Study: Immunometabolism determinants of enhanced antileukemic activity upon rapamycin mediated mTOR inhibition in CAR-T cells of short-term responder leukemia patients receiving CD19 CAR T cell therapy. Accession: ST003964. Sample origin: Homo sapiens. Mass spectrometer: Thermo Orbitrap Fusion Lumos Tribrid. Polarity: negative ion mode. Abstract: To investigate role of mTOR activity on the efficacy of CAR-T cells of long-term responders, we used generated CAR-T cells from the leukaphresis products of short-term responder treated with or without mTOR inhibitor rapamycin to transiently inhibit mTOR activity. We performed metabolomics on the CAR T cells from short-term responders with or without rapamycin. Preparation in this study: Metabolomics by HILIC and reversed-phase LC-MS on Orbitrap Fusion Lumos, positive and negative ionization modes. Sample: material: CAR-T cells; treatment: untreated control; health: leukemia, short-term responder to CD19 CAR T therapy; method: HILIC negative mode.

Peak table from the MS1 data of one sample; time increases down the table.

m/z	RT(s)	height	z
145.052	917	3.8e5	1
113.036	917	3.7e5	1
118.041	917	3.5e5	1
137.036	917	3.2e5	1
163.063	917	3.1e5	1
139.051	917	3.1e5	-
96.009	917	3.1e5	1
116.025	917	3.0e5	-
123.056	917	3.0e5	-
84.009	917	2.7e5	-
150.067	917	2.6e5	-
131.036	917	2.6e5	-
119.025	917	2.6e5	-
164.046	917	2.3e5	-
152.047	917	2.2e5	-
175.062	917	2.2e5	1
120.020	917	2.2e5	-
140.047	917	2.2e5	-
162.067	917	2.0e5	-
127.051	917	2.0e5	-
104.025	917	1.9e5	-
166.062	917	1.9e5	-
98.036	917	1.9e5	-
74.025	917	1.9e5	-
123.020	917	1.8e5	-
138.067	917	1.8e5	-
178.062	917	1.8e5	-
157.052	917	1.8e5	-
169.062	917	1.8e5	-
160.052	917	1.8e5	-
133.052	917	1.7e5	-
115.051	917	1.7e5	-
138.031	917	1.7e5	-
133.041	917	1.6e5	-
112.040	917	1.6e5	-
89.015	917	1.6e5	-
161.047	917	1.6e5	-
149.047	917	1.6e5	-
81.046	917	1.6e5	-
110.025	917	1.6e5	-
121.052	917	1.5e5	-
151.051	917	1.5e5	-
146.036	917	1.5e5	-
189.078	917	1.4e5	-
150.031	917	1.4e5	-
187.062	917	1.3e5	-
205.073	917	1.3e5	-
154.062	917	1.3e5	-
135.056	917	1.3e5	-
126.031	917	1.3e5	-
82.041	917	1.3e5	-
155.046	917	1.2e5	-
173.047	917	1.2e5	-
128.035	917	1.2e5	-
179.057	917	1.1e5	-
191.057	917	1.1e5	-
177.078	917	1.1e5	-
147.068	917	1.1e5	-
79.030	917	9.7e4	-
141.030	917	9.4e4	-
100.040	917	9.3e4	-
193.073	917	9.3e4	-
101.036	917	9.1e4	-
135.020	917	8.7e4	-
176.046	917	8.4e4	-
190.062	917	8.3e4	-
94.005	917	8.1e4	-
132.020	917	8.1e4	-
134.072	917	8.1e4	-
80.002	917	7.9e4	-
111.056	917	7.9e4	-
135.031	917	7.9e4	-
180.078	917	7.6e4	-
146.072	917	7.6e4	-
192.078	917	7.6e4	-
149.036	917	7.5e4	-
201.078	917	7.3e4	-
167.046	917	7.1e4	-
142.041	917	6.9e4	-
174.067	917	6.7e4	-
217.073	917	6.6e4	-
85.041	917	6.6e4	-
141.067	917	6.5e4	-
214.073	917	6.4e4	-
84.020	917	6.2e4	-
208.073	917	6.1e4	-
168.041	917	6.1e4	-
137.047	917	6.0e4	-
100.999	917	6.0e4	-
182.057	917	6.0e4	-
129.031	917	6.0e4	-
72.009	917	6.0e4	-
147.031	917	5.9e4	-
188.058	917	5.8e4	-
158.036	917	5.7e4	-
103.018	917	5.7e4	-
203.057	917	5.6e4	-
126.020	917	5.6e4	-
96.046	917	5.6e4	-
194.057	917	5.5e4	-
112.004	917	5.5e4	-
219.089	917	5.5e4	-
162.031	917	5.4e4	-
93.046	917	5.2e4	-
153.031	917	5.2e4	-
218.068	917	5.0e4	-
117.046	917	5.0e4	-
172.052	917	4.9e4	-
143.046	917	4.9e4	-
112.052	917	4.9e4	-
159.031	917	4.9e4	-
207.089	917	4.9e4	-
118.005	917	4.9e4	-
96.020	917	4.8e4	-
199.062	917	4.7e4	-
168.078	917	4.7e4	-
190.073	917	4.7e4	-
151.063	917	4.7e4	-
180.041	917	4.7e4	-
177.042	917	4.6e4	-
196.073	917	4.6e4	-
200.058	917	4.6e4	-
87.020	917	4.5e4	-
143.036	917	4.5e4	-
156.057	917	4.4e4	-
232.084	917	4.4e4	-
96.033	917	4.3e4	-
165.078	917	4.3e4	-
170.057	917	4.2e4	-
84.022	917	4.2e4	-
119.049	917	4.1e4	-
132.057	918	3.9e5	1
120.057	918	3.4e5	1
159.068	918	1.5e5	-
144.057	918	1.1e5	-
108.057	918	8.0e4	-
96.057	918	7.2e4	-
216.089	918	5.9e4	-
173.083	918	5.7e4	-
94.041	918	5.4e4	-
172.063	918	5.1e4	-
198.078	918	4.7e4	-
228.089	918	4.4e4	-
171.067	919	1.4e5	-
249.978	919	1.2e5	-
186.079	919	5.2e4	-
164.083	919	4.1e4	-
291.989	919	1.7e5	1
87.045	920	1.5e5	-
111.009	920	1.3e5	-
112.015	920	1.2e5	-
336.888	920	4.7e4	-
192.023	921	1.0e5	-
198.918	921	6.8e4	-
202.026	921	5.0e4	-
260.997	921	4.7e4	-
